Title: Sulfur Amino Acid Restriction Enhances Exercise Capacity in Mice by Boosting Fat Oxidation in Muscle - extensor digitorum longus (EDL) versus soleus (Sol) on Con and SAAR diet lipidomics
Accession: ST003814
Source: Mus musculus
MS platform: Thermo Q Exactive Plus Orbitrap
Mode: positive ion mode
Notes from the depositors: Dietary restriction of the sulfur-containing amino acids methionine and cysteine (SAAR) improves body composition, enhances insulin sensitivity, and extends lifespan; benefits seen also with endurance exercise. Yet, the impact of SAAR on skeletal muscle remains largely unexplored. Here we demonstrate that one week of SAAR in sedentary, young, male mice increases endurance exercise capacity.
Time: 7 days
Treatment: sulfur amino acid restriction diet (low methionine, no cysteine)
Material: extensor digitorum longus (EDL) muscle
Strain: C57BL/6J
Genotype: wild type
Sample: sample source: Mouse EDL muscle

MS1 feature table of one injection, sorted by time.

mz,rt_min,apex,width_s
812.542,13.00,4.9e5,12
407.351,13.00,4.2e5,8
489.394,13.00,4.2e5,12
493.389,13.00,2.9e5,10
740.520,13.02,3.3e5,11
676.303,13.05,4.0e5,8
725.556,13.07,1.9e6,14
782.771,13.07,3.9e5,12
610.577,13.07,2.9e5,15
921.669,13.07,2.4e5,11
738.744,13.09,1.3e6,11
752.760,13.09,1.3e6,11
764.760,13.09,1.0e6,11
723.708,13.09,4.6e5,10
644.467,13.09,4.5e5,11
862.607,13.09,4.4e5,11
808.564,13.12,8.5e5,12
842.508,13.12,5.9e5,12
837.573,13.12,5.4e5,11
647.643,13.12,4.5e5,10
805.287,13.12,4.2e5,12
710.713,13.12,2.6e5,11
613.271,13.14,1.7e6,11
783.564,13.14,1.1e6,15
810.506,13.14,8.6e5,11
766.777,13.14,4.4e5,11
834.563,13.14,4.0e5,10
688.491,13.14,3.8e5,15
803.829,13.14,3.8e5,12
808.487,13.16,3.3e5,10
851.590,13.16,3.2e5,10
524.540,13.16,2.9e5,15
723.579,13.19,6.9e5,12
743.677,13.21,1.9e6,12
802.740,13.21,1.6e6,12
447.346,13.21,9.0e5,42
384.326,13.21,7.4e5,14
767.676,13.21,5.5e5,11
744.698,13.21,4.3e5,15
830.733,13.21,4.2e5,11
386.341,13.21,4.0e5,10
411.383,13.23,5.7e5,11
781.692,13.23,5.6e5,12
716.665,13.23,3.0e5,11
707.141,13.23,2.8e5,11
823.653,13.23,2.4e5,8
553.390,13.26,9.1e5,11
850.558,13.26,4.5e5,12
383.352,13.26,4.4e5,8
844.749,13.26,3.5e5,11
744.494,13.26,3.4e5,10
508.509,13.26,2.8e5,10
491.482,13.26,2.7e5,15
867.585,13.28,1.1e6,11
630.512,13.28,7.4e5,11
618.512,13.28,5.4e5,10
604.497,13.28,4.8e5,10
576.465,13.28,3.2e5,10
705.942,13.28,3.1e5,11
578.375,13.28,2.6e5,7
900.551,13.30,3.7e5,10
907.612,13.30,2.5e5,24
679.449,13.33,1.6e6,8
814.535,13.35,1.3e6,10
784.488,13.35,9.0e5,8
766.536,13.35,4.6e5,14
609.592,13.35,3.2e5,8
876.550,13.37,4.3e5,10
790.537,13.37,3.7e5,11
381.336,13.37,3.5e5,8
738.506,13.39,1.4e6,10
714.507,13.39,9.1e5,17
868.526,13.39,3.6e5,13
829.806,13.39,3.0e5,13
842.567,13.39,2.6e5,11
519.513,13.42,6.4e5,11
831.337,13.42,3.8e5,13
888.622,13.42,2.7e5,13
491.409,13.46,1.2e6,11
608.597,13.46,6.5e5,15
591.571,13.46,3.3e5,17
733.183,13.49,5.8e5,8
524.373,13.49,5.2e5,11
564.429,13.49,2.3e5,14
647.422,13.51,1.6e6,11
489.441,13.51,9.5e5,10
463.425,13.51,3.9e5,10
664.490,13.51,3.6e5,8
368.352,13.51,3.4e5,10
435.394,13.51,3.2e5,11
779.664,13.51,3.0e5,7
521.529,13.53,1.7e6,13
731.924,13.53,6.9e5,14
733.193,13.53,6.2e5,11
416.388,13.53,5.7e5,11
743.541,13.53,4.8e5,10
849.669,13.53,4.3e5,13
790.558,13.56,7.6e5,13
649.402,13.56,5.1e5,10
790.607,13.56,4.7e5,13
732.918,13.56,3.0e5,14
770.510,13.58,6.8e5,15
731.912,13.58,3.6e5,14
750.506,13.60,1.1e6,11
840.550,13.60,6.7e5,11
412.318,13.60,4.5e5,14
902.566,13.60,3.7e5,8
707.606,13.63,1.3e6,10
445.367,13.63,6.2e5,17
746.676,13.63,6.0e5,11
642.318,13.63,3.6e5,8
720.499,13.63,3.5e5,8
553.390,13.63,2.9e5,8
739.574,13.63,2.7e5,13
760.675,13.63,2.6e5,11
654.259,13.65,1.4e6,6
822.600,13.65,1.4e6,8
649.303,13.65,1.2e6,7
699.640,13.65,7.8e5,7
816.552,13.65,5.2e5,10
647.503,13.65,4.8e5,7
413.266,13.65,4.5e5,8
490.389,13.65,4.4e5,13
423.362,13.65,3.9e5,15
663.453,13.65,2.9e5,24
413.377,13.65,2.8e5,10
762.601,13.65,2.7e5,7
747.601,13.65,2.6e5,8
425.377,13.65,2.5e5,10
981.859,13.65,2.4e5,8
423.419,13.67,4.9e5,17
385.346,13.67,3.5e5,7
905.638,13.67,2.5e5,7
764.523,13.70,2.1e6,8
691.315,13.70,2.9e5,7
713.655,13.70,2.7e5,8
694.459,13.72,9.7e5,8
690.507,13.72,8.2e5,8
844.526,13.72,5.4e5,10
817.556,13.72,4.9e5,14
864.622,13.72,3.3e5,19
805.848,13.74,1.4e6,10
690.542,13.74,4.5e5,10
807.305,13.77,2.0e6,10
923.685,13.77,7.1e5,17
806.310,13.77,3.5e5,6
893.673,13.77,3.0e5,12
808.771,13.77,2.8e5,14
805.830,13.79,1.5e6,7
879.659,13.81,6.0e5,12
757.899,13.81,5.4e5,10
776.525,13.81,5.4e5,12
806.234,13.81,2.7e5,10
759.238,13.83,6.6e5,8
757.911,13.83,4.1e5,8
809.308,13.83,2.8e5,12
806.830,13.86,8.9e5,15
783.267,13.86,5.5e5,12
807.292,13.88,1.2e6,10
759.228,13.88,3.6e5,11
794.061,13.88,3.6e5,6
830.556,13.90,7.3e5,12
781.870,13.90,5.6e5,8
814.571,13.93,3.6e5,10
844.525,13.93,3.4e5,11
899.683,13.93,2.9e5,14
963.905,13.95,1.3e6,25
865.624,13.95,2.8e5,7
854.566,13.97,2.0e6,10
792.554,13.97,1.9e6,8
814.536,13.97,1.8e6,10
369.351,13.97,7.9e5,10
693.687,13.97,3.8e5,17
437.435,13.97,3.7e5,26
383.330,13.97,2.8e5,10
836.597,14.00,6.6e5,11
716.558,14.02,5.5e5,15
807.845,14.02,5.5e5,14
809.314,14.02,5.4e5,10
447.346,14.02,4.3e5,14
768.552,14.04,4.6e5,12
846.541,14.04,3.3e5,11
623.503,14.06,1.6e6,11
512.431,14.06,9.0e5,10
677.433,14.06,7.3e5,10
881.638,14.06,6.3e5,12
718.575,14.06,4.4e5,14
763.847,14.06,3.4e5,10
851.626,14.06,3.1e5,11
882.600,14.09,1.2e6,11
694.460,14.09,8.7e5,8
753.588,14.09,7.0e5,11
397.367,14.09,6.3e5,10
623.475,14.09,4.5e5,4
866.638,14.09,3.2e5,12
750.601,14.09,2.8e5,8
446.362,14.09,2.5e5,7
642.318,14.11,6.1e5,10
807.854,14.11,5.4e5,11
458.102,14.13,5.7e5,10
